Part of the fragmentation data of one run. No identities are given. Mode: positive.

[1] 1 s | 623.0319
tall [> 50 %]: m/z 540.006, 623.032
medium [15–50 %]: m/z 393.968, 413.976, 455.988, 475.995, 477.990, 558.018
short [≤ 15 %]: m/z 289.943, 331.954, 351.956, 415.972, 457.980, 541.010

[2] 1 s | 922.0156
tall [> 50 %]: m/z 922.012
short [≤ 15 %]: m/z 240.084, 301.142, 453.930, 644.018, 677.978, 678.940, 695.954, 703.888, 711.935, 789.895, 789.982, 790.994, 791.045

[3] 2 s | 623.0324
tall [> 50 %]: m/z 540.005, 623.032
medium [15–50 %]: m/z 393.971, 413.975, 455.987, 475.994, 477.990, 558.018
short [≤ 15 %]: m/z 289.944, 331.953, 351.960, 415.971, 457.984, 541.006

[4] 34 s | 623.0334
tall [> 50 %]: m/z 540.005, 623.033
medium [15–50 %]: m/z 393.970, 413.978, 455.986, 475.992, 477.989, 558.015
short [≤ 15 %]: m/z 289.945, 331.954, 351.964, 415.972, 457.984, 541.010

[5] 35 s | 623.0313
tall [> 50 %]: m/z 540.005, 623.032
medium [15–50 %]: m/z 393.971, 455.987, 475.994, 477.989, 558.018
short [≤ 15 %]: m/z 289.942, 331.953, 351.959, 413.977, 415.973, 457.986, 541.009

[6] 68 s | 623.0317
tall [> 50 %]: m/z 540.006, 623.030
medium [15–50 %]: m/z 393.970, 413.976, 455.988, 475.994, 477.989, 558.019
short [≤ 15 %]: m/z 289.945, 331.955, 351.956, 415.969, 457.984, 541.008

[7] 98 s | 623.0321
tall [> 50 %]: m/z 540.007, 623.032
medium [15–50 %]: m/z 393.970, 455.987, 475.992, 477.989, 558.018
short [≤ 15 %]: m/z 289.941, 331.953, 351.961, 413.973, 415.972, 457.988, 541.006

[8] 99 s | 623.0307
tall [> 50 %]: m/z 540.006, 623.032
medium [15–50 %]: m/z 393.970, 413.978, 415.970, 455.985, 475.994, 477.988, 558.017
short [≤ 15 %]: m/z 289.943, 331.953, 351.957, 457.982, 541.009

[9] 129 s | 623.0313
tall [> 50 %]: m/z 540.007, 623.032
medium [15–50 %]: m/z 393.971, 413.979, 455.989, 475.994, 477.989, 558.016
short [≤ 15 %]: m/z 289.943, 331.951, 351.959, 415.972, 457.982, 541.009

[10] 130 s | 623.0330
tall [> 50 %]: m/z 540.007, 623.032
medium [15–50 %]: m/z 393.972, 455.988, 475.992, 477.988, 558.017
short [≤ 15 %]: m/z 289.942, 331.952, 351.960, 413.977, 415.973, 457.985, 541.010

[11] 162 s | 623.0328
tall [> 50 %]: m/z 540.005, 623.031
medium [15–50 %]: m/z 393.970, 415.972, 455.984, 475.995, 477.990, 558.017
short [≤ 15 %]: m/z 289.943, 331.953, 351.957, 413.975, 457.984, 541.004

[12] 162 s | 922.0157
tall [> 50 %]: m/z 922.015
short [≤ 15 %]: m/z 171.098, 207.194, 279.086, 301.072, 302.072, 565.949, 594.706, 677.973, 678.930, 742.802, 789.889, 789.997, 790.967

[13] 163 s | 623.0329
tall [> 50 %]: m/z 540.006, 623.033
medium [15–50 %]: m/z 393.968, 415.973, 455.988, 475.994, 477.991, 558.018
short [≤ 15 %]: m/z 289.944, 331.955, 351.955, 413.975, 457.980, 541.008

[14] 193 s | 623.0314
tall [> 50 %]: m/z 540.007, 623.032
medium [15–50 %]: m/z 393.969, 413.976, 455.986, 475.994, 477.990, 558.018
short [≤ 15 %]: m/z 289.944, 331.953, 351.959, 415.971, 457.984, 541.008

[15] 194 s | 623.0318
tall [> 50 %]: m/z 540.005, 623.032
medium [15–50 %]: m/z 331.953, 393.971, 413.976, 415.971, 455.987, 475.994, 477.990, 558.017
short [≤ 15 %]: m/z 289.942, 351.957, 457.979, 541.006

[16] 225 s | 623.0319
tall [> 50 %]: m/z 540.007, 623.031
medium [15–50 %]: m/z 393.970, 413.974, 455.987, 475.993, 477.991, 558.019
short [≤ 15 %]: m/z 289.942, 331.953, 351.959, 415.968, 478.989, 541.007

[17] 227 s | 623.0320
tall [> 50 %]: m/z 540.006, 623.031
medium [15–50 %]: m/z 393.972, 413.975, 455.987, 475.993, 477.987, 558.017
short [≤ 15 %]: m/z 289.945, 331.954, 351.961, 415.971, 457.981, 541.008

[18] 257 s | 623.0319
tall [> 50 %]: m/z 540.006, 623.032
medium [15–50 %]: m/z 331.955, 393.972, 413.976, 455.989, 475.992, 477.990, 558.018
short [≤ 15 %]: m/z 289.945, 351.961, 415.970, 457.984, 541.011

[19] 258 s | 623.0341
tall [> 50 %]: m/z 540.006, 623.032
medium [15–50 %]: m/z 393.971, 455.987, 475.991, 477.990, 558.018
short [≤ 15 %]: m/z 289.946, 331.951, 351.959, 413.976, 415.975, 457.982, 541.013

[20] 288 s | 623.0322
tall [> 50 %]: m/z 540.006, 623.033
medium [15–50 %]: m/z 393.970, 413.975, 455.988, 475.994, 477.988, 558.016
short [≤ 15 %]: m/z 289.941, 331.956, 351.958, 415.973, 457.985, 541.003

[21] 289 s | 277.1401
tall [> 50 %]: m/z 275.278
medium [15–50 %]: m/z 149.023, 257.266
short [≤ 15 %]: m/z 105.066, 106.082, 121.086, 145.017, 165.012, 219.170, 230.249, 231.256, 258.263, 274.268, 277.143

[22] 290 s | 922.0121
tall [> 50 %]: m/z 922.016
short [≤ 15 %]: m/z 258.094, 544.272, 596.293, 602.187, 602.314, 603.305, 604.307, 614.309, 630.285, 664.272, 671.242, 677.953, 789.983

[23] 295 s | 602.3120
tall [> 50 %]: m/z 602.308
short [≤ 15 %]: m/z 305.137, 548.322, 552.083, 566.297

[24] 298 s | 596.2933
tall [> 50 %]: m/z 596.292
medium [15–50 %]: m/z 578.266
short [≤ 15 %]: m/z 184.071, 206.983, 218.070, 256.021, 274.279, 356.838, 560.205, 560.276, 578.145, 578.311, 579.272, 594.274

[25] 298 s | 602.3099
tall [> 50 %]: m/z 602.310
short [≤ 15 %]: m/z 203.130, 226.015, 258.981, 271.035, 335.157, 376.827, 448.176, 594.081, 600.272, 600.308

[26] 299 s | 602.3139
tall [> 50 %]: m/z 602.312
short [≤ 15 %]: m/z 169.986, 184.073, 205.116, 226.011, 226.998, 272.002, 392.160, 566.296, 567.297, 597.293, 600.242, 600.306

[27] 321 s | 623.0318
tall [> 50 %]: m/z 540.006, 623.033
medium [15–50 %]: m/z 393.972, 455.986, 475.995, 477.985, 558.016
short [≤ 15 %]: m/z 331.953, 351.961, 413.973, 415.972, 457.980, 478.988, 541.015

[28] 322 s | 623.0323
tall [> 50 %]: m/z 540.006, 623.029
medium [15–50 %]: m/z 393.969, 413.975, 455.990, 475.995, 477.988, 558.017
short [≤ 15 %]: m/z 289.946, 331.955, 351.960, 415.967, 457.984, 541.005

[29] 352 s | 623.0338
tall [> 50 %]: m/z 540.005, 623.031
medium [15–50 %]: m/z 393.971, 413.978, 455.985, 475.994, 477.986, 558.019
short [≤ 15 %]: m/z 289.943, 331.954, 351.954, 415.968, 457.980, 541.006

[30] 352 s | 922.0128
tall [> 50 %]: m/z 922.009
short [≤ 15 %]: m/z 146.957, 146.981, 184.074, 205.092, 301.129, 606.819, 627.506, 789.985

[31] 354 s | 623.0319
tall [> 50 %]: m/z 540.008, 623.035
medium [15–50 %]: m/z 393.969, 455.991, 475.991, 477.989, 558.016
short [≤ 15 %]: m/z 290.927, 331.952, 351.958, 413.977, 415.969, 457.980, 541.010

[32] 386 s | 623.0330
tall [> 50 %]: m/z 540.006, 623.030
medium [15–50 %]: m/z 393.967, 413.975, 455.985, 475.993, 477.986, 558.013
short [≤ 15 %]: m/z 290.927, 331.954, 351.959, 415.970, 457.986, 541.006

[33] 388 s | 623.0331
tall [> 50 %]: m/z 540.005, 623.029
medium [15–50 %]: m/z 393.969, 413.980, 455.987, 475.993, 477.985, 558.016
short [≤ 15 %]: m/z 289.941, 331.954, 351.960, 415.969, 457.985, 541.009

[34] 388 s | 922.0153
tall [> 50 %]: m/z 922.017
medium [15–50 %]: m/z 301.129, 302.150
short [≤ 15 %]: m/z 146.978, 184.057, 184.072, 245.083, 301.077, 604.531, 625.566, 749.507, 782.564, 789.991, 808.593

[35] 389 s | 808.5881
tall [> 50 %]: m/z 184.073
medium [15–50 %]: m/z 146.981
short [≤ 15 %]: m/z 124.998, 164.993, 185.075, 506.362, 603.536, 604.523, 625.414, 625.517, 626.512, 749.506, 750.508, 808.589

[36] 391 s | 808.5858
tall [> 50 %]: m/z 184.073
medium [15–50 %]: m/z 146.982
short [≤ 15 %]: m/z 125.001, 164.990, 185.068, 465.233, 603.535, 604.543, 625.513, 626.473, 626.524, 749.515, 750.518, 808.585

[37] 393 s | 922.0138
tall [> 50 %]: m/z 922.013
medium [15–50 %]: m/z 301.140
short [≤ 15 %]: m/z 115.998, 184.065, 226.951, 301.074, 302.112, 302.139, 644.018, 677.972, 808.582, 809.585

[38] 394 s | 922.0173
tall [> 50 %]: m/z 922.014
medium [15–50 %]: m/z 301.136
short [≤ 15 %]: m/z 106.953, 146.973, 184.073, 301.098, 302.138, 603.533, 625.502, 749.426, 749.533, 782.575, 783.595, 808.608

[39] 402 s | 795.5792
tall [> 50 %]: m/z 184.073
medium [15–50 %]: m/z 146.986
short [≤ 15 %]: m/z 104.108, 109.099, 184.042, 185.075, 465.238, 599.497, 603.497, 603.538, 604.537, 625.483, 655.565, 749.547

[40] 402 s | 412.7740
tall [> 50 %]: m/z 337.202
medium [15–50 %]: m/z 184.073, 319.195, 338.207, 339.222, 355.214
short [≤ 15 %]: m/z 124.998, 143.088, 163.006, 181.025, 320.194, 339.180, 357.211, 359.250

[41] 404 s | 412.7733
tall [> 50 %]: m/z 337.205
medium [15–50 %]: m/z 163.016, 319.191, 338.202, 355.212
short [≤ 15 %]: m/z 124.997, 181.033, 184.072, 337.144, 339.205, 341.234, 359.243, 360.220, 365.226

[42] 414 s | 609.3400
tall [> 50 %]: m/z 609.337
short [≤ 15 %]: m/z 156.090, 184.072, 200.891, 200.955, 283.232, 301.144, 329.232, 523.145, 569.146

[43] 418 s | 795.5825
tall [> 50 %]: m/z 184.072
medium [15–50 %]: m/z 655.563
short [≤ 15 %]: m/z 146.979, 185.072, 599.500, 625.513, 655.477, 656.560, 749.495, 749.535, 782.532, 783.569, 786.597, 787.603

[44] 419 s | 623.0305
tall [> 50 %]: m/z 540.006, 623.033
medium [15–50 %]: m/z 393.971, 415.972, 455.988, 475.994, 477.993, 558.015
short [≤ 15 %]: m/z 331.956, 351.953, 352.947, 413.979, 457.974, 541.008

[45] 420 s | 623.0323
tall [> 50 %]: m/z 540.008, 623.033
medium [15–50 %]: m/z 393.970, 413.976, 415.973, 455.989, 475.991, 477.987, 541.009, 558.016
short [≤ 15 %]: m/z 289.936, 331.947, 351.962, 353.961

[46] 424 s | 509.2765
tall [> 50 %]: m/z 509.281
short [≤ 15 %]: m/z 177.086, 184.073, 204.120, 241.023, 397.151, 398.154, 400.325, 453.221, 454.211, 472.253, 506.346

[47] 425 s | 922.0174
tall [> 50 %]: m/z 922.015
medium [15–50 %]: m/z 808.591
short [≤ 15 %]: m/z 127.154, 146.978, 184.071, 478.327, 577.518, 603.530, 625.526, 723.487, 749.531, 782.562, 783.547, 809.581

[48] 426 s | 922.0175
tall [> 50 %]: m/z 922.015
medium [15–50 %]: m/z 146.980, 808.583
short [≤ 15 %]: m/z 184.080, 301.133, 467.228, 506.352, 603.533, 625.527, 626.465, 724.511, 749.516, 750.511, 808.486

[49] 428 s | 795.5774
tall [> 50 %]: m/z 184.072
medium [15–50 %]: m/z 655.569
short [≤ 15 %]: m/z 146.984, 185.078, 625.480, 625.524, 656.546, 723.508, 749.515, 782.496, 782.562, 783.568, 786.599, 787.625

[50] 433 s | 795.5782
tall [> 50 %]: m/z 184.072
short [≤ 15 %]: m/z 146.980, 185.075, 599.502, 625.514, 655.511, 655.568, 656.577, 723.478, 749.510, 750.515, 782.558, 786.609, 787.629

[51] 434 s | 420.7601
tall [> 50 %]: m/z 335.168
medium [15–50 %]: m/z 163.014, 184.070, 333.148, 336.168, 353.173, 355.184
short [≤ 15 %]: m/z 124.990, 125.003, 181.031, 283.103, 334.155, 339.211, 351.162

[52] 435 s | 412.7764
tall [> 50 %]: m/z 337.206
medium [15–50 %]: m/z 319.199, 338.209
short [≤ 15 %]: m/z 124.998, 149.116, 163.021, 181.023, 184.076, 338.184, 339.223, 341.187, 341.238, 355.205, 359.249

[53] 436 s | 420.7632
tall [> 50 %]: m/z 335.165
medium [15–50 %]: m/z 125.000, 163.018, 184.065, 333.143, 337.174, 339.208, 355.187
short [≤ 15 %]: m/z 312.025, 336.171, 351.151, 353.139, 353.178, 357.232

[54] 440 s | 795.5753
tall [> 50 %]: m/z 184.073
short [≤ 15 %]: m/z 146.980, 185.076, 625.511, 655.566, 656.573, 749.439, 749.521, 750.509, 782.562, 783.573, 786.604, 787.563, 787.597

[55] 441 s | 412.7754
tall [> 50 %]: m/z 337.202
medium [15–50 %]: m/z 163.017, 319.191, 339.214, 355.215
short [≤ 15 %]: m/z 124.997, 184.067, 216.987, 338.207, 340.220, 341.244, 359.233, 360.258, 361.217

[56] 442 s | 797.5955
tall [> 50 %]: m/z 184.073
short [≤ 15 %]: m/z 146.982, 185.077, 625.521, 626.527, 655.568, 656.571, 749.510, 750.514, 782.568, 783.566, 784.567, 786.591, 787.600

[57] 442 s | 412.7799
tall [> 50 %]: m/z 337.204
medium [15–50 %]: m/z 163.014, 319.194, 337.146, 338.206, 339.201, 355.184
short [≤ 15 %]: m/z 125.002, 184.068, 338.162, 339.230, 341.236, 343.197, 359.249

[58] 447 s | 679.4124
tall [> 50 %]: m/z 679.414
short [≤ 15 %]: m/z 184.070, 278.274, 537.529

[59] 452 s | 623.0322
tall [> 50 %]: m/z 540.005, 623.032
medium [15–50 %]: m/z 393.967, 413.978, 455.987, 475.997, 477.991, 541.007, 558.016
short [≤ 15 %]: m/z 269.938, 331.959, 351.962, 353.950, 415.970

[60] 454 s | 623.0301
tall [> 50 %]: m/z 540.006, 623.029
medium [15–50 %]: m/z 393.969, 455.986, 475.996, 477.984, 558.013
short [≤ 15 %]: m/z 269.934, 291.936, 331.959, 351.956, 413.978, 415.968, 541.008

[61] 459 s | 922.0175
tall [> 50 %]: m/z 922.020
medium [15–50 %]: m/z 146.978
short [≤ 15 %]: m/z 184.070, 577.522, 603.533, 625.498, 723.487, 749.508, 782.561, 783.525, 808.438, 808.543, 808.628, 809.590

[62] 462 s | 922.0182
tall [> 50 %]: m/z 922.014
medium [15–50 %]: m/z 146.981, 808.583, 809.573
short [≤ 15 %]: m/z 184.072, 599.489, 625.510, 723.494, 749.431, 749.515, 782.565, 783.542, 783.584, 808.541

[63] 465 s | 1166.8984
tall [> 50 %]: m/z 808.583, 809.588
medium [15–50 %]: m/z 625.514, 749.508
short [≤ 15 %]: m/z 146.981, 184.072, 603.533, 626.532, 723.490, 750.510, 751.502, 782.570, 783.571, 810.595

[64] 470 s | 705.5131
tall [> 50 %]: m/z 184.072
medium [15–50 %]: m/z 705.512
short [≤ 15 %]: m/z 124.994, 185.039, 185.077, 226.955, 265.253, 308.288, 339.292, 364.262, 397.264, 563.444, 563.528, 564.541

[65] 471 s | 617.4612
tall [> 50 %]: m/z 617.457
short [≤ 15 %]: m/z 184.078, 227.926, 245.940, 325.191, 331.937, 353.957, 393.967, 413.979, 475.993, 477.988, 540.007, 557.976, 558.011

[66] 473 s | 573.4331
tall [> 50 %]: m/z 573.434
short [≤ 15 %]: m/z 255.110

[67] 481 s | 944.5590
tall [> 50 %]: m/z 808.582
medium [15–50 %]: m/z 146.981, 625.508, 626.532, 749.467, 749.515, 750.510, 809.522, 809.583, 810.577
short [≤ 15 %]: m/z 184.075, 324.997, 604.531, 626.502

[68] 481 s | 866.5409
tall [> 50 %]: m/z 146.981, 625.522, 749.516, 808.586
medium [15–50 %]: m/z 184.073, 603.525, 626.508, 750.523, 809.585
short [≤ 15 %]: m/z 164.978, 604.520, 751.521, 810.603, 811.598

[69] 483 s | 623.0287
tall [> 50 %]: m/z 540.008, 623.037
medium [15–50 %]: m/z 393.973, 415.976, 475.989, 477.990, 557.984, 558.019
short [≤ 15 %]: m/z 204.977, 331.954, 351.956, 413.987, 455.981, 541.003

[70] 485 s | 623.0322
tall [> 50 %]: m/z 540.004, 623.032
medium [15–50 %]: m/z 393.971, 415.975, 455.988, 475.992, 477.989, 558.017
short [≤ 15 %]: m/z 289.938, 331.956, 351.955, 353.949, 413.974, 541.012

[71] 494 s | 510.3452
tall [> 50 %]: m/z 510.347
medium [15–50 %]: m/z 184.076
short [≤ 15 %]: m/z 133.073, 283.263, 442.279, 508.583

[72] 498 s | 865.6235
tall [> 50 %]: m/z 865.619
medium [15–50 %]: m/z 146.981, 808.583
short [≤ 15 %]: m/z 184.072, 603.526, 625.463, 625.516, 626.531, 749.507, 750.476, 750.526, 808.438, 809.581, 810.586

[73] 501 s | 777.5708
tall [> 50 %]: m/z 146.981, 184.074, 777.568
medium [15–50 %]: m/z 575.504, 597.484, 721.480
short [≤ 15 %]: m/z 185.076, 465.229, 576.515, 598.489, 599.495, 639.579, 722.482, 723.475

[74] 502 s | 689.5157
tall [> 50 %]: m/z 689.517
short [≤ 15 %]: m/z 184.077

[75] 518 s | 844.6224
tall [> 50 %]: m/z 146.981, 785.536
medium [15–50 %]: m/z 184.075, 661.557, 723.490, 780.554, 783.532, 784.524, 786.558, 808.573
short [≤ 15 %]: m/z 661.495, 662.560, 664.541, 782.565

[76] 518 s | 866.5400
tall [> 50 %]: m/z 146.981, 625.513, 749.515, 808.579
medium [15–50 %]: m/z 184.074, 603.525, 626.517, 750.518, 809.586, 810.593
short [≤ 15 %]: m/z 626.469, 750.416, 808.470, 866.547

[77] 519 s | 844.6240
tall [> 50 %]: m/z 146.982, 785.546
medium [15–50 %]: m/z 184.074, 661.547, 780.566, 783.514, 786.547, 808.592, 842.607, 844.616
short [≤ 15 %]: m/z 597.484, 659.533, 723.500, 784.540

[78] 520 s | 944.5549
tall [> 50 %]: m/z 940.601, 941.601
medium [15–50 %]: m/z 146.983, 625.494, 625.528, 749.511, 808.584, 809.589, 942.599
short [≤ 15 %]: m/z 603.527, 750.511, 809.448, 810.588, 939.589

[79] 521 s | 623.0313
tall [> 50 %]: m/z 540.003, 623.031
medium [15–50 %]: m/z 393.962, 413.978, 415.970, 455.983, 477.985, 558.019
short [≤ 15 %]: m/z 289.940, 291.946, 415.928, 457.972, 475.991, 541.000

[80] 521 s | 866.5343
tall [> 50 %]: m/z 146.982, 808.581
medium [15–50 %]: m/z 603.539, 625.512, 749.506, 750.503, 809.591, 810.575
short [≤ 15 %]: m/z 184.073, 604.520, 625.454, 626.497, 796.580, 808.484

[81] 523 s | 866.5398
tall [> 50 %]: m/z 146.980, 808.579
medium [15–50 %]: m/z 184.065, 625.521, 626.511, 749.506, 750.510, 809.586
short [≤ 15 %]: m/z 164.993, 603.535, 625.454, 749.410, 809.481, 810.601

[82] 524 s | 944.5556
tall [> 50 %]: m/z 749.509, 808.575
medium [15–50 %]: m/z 146.980, 603.540, 625.515, 626.528, 750.505, 809.593
short [≤ 15 %]: m/z 184.074, 625.429, 809.493, 810.588, 812.542, 940.606

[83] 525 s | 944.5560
tall [> 50 %]: m/z 146.981, 808.583
medium [15–50 %]: m/z 603.529, 625.517, 626.523, 749.509, 809.596
short [≤ 15 %]: m/z 604.544, 626.471, 750.499, 806.572, 808.426, 810.592, 940.634

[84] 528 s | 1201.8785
tall [> 50 %]: m/z 184.071, 808.576, 809.573
medium [15–50 %]: m/z 780.552, 783.567, 786.596, 787.581, 810.585, 834.591, 835.600
short [≤ 15 %]: m/z 749.521, 782.551, 796.551, 876.564

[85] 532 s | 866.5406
tall [> 50 %]: m/z 146.980, 625.511, 749.505, 808.595
medium [15–50 %]: m/z 603.534, 626.516, 750.508, 809.583, 810.581
short [≤ 15 %]: m/z 184.074, 604.536, 613.523, 625.372, 809.516

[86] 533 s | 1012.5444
tall [> 50 %]: m/z 808.584
medium [15–50 %]: m/z 146.979, 749.463, 749.513, 750.512, 808.476, 809.566, 809.585
short [≤ 15 %]: m/z 164.991, 625.520, 651.528, 782.558, 808.415, 810.567

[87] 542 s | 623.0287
tall [> 50 %]: m/z 540.013, 623.030
medium [15–50 %]: m/z 216.924, 226.951, 331.956, 351.958, 393.965, 413.976, 415.970, 455.978, 475.999, 477.993, 541.008, 558.018

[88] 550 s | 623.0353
tall [> 50 %]: m/z 477.992, 540.008, 623.026
medium [15–50 %]: m/z 158.962, 216.924, 226.949, 331.955, 351.964, 393.971, 413.964, 415.966, 455.979, 475.990, 558.013

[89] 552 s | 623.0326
tall [> 50 %]: m/z 477.986, 540.005, 623.035
medium [15–50 %]: m/z 216.926, 226.944, 331.954, 351.960, 393.957, 415.974, 455.985, 558.023
short [≤ 15 %]: m/z 158.959, 395.968, 475.990

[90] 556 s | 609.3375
tall [> 50 %]: m/z 609.343
medium [15–50 %]: m/z 200.951
short [≤ 15 %]: m/z 158.964, 198.862, 216.920, 218.916, 226.960, 237.152, 268.948, 277.909, 280.135, 283.261, 284.262, 336.925

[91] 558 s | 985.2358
tall [> 50 %]: m/z 985.238
medium [15–50 %]: m/z 146.981, 299.057, 625.521, 782.563
short [≤ 15 %]: m/z 200.946, 216.915, 355.070, 626.517, 723.504, 749.506, 790.484, 790.529, 808.594

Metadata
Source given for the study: animalia
MS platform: maXis
Preparation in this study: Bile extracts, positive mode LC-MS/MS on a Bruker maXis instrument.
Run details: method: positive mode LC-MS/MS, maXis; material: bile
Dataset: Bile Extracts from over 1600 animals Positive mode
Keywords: Bile Acids, Animals, Bile Salts
Repository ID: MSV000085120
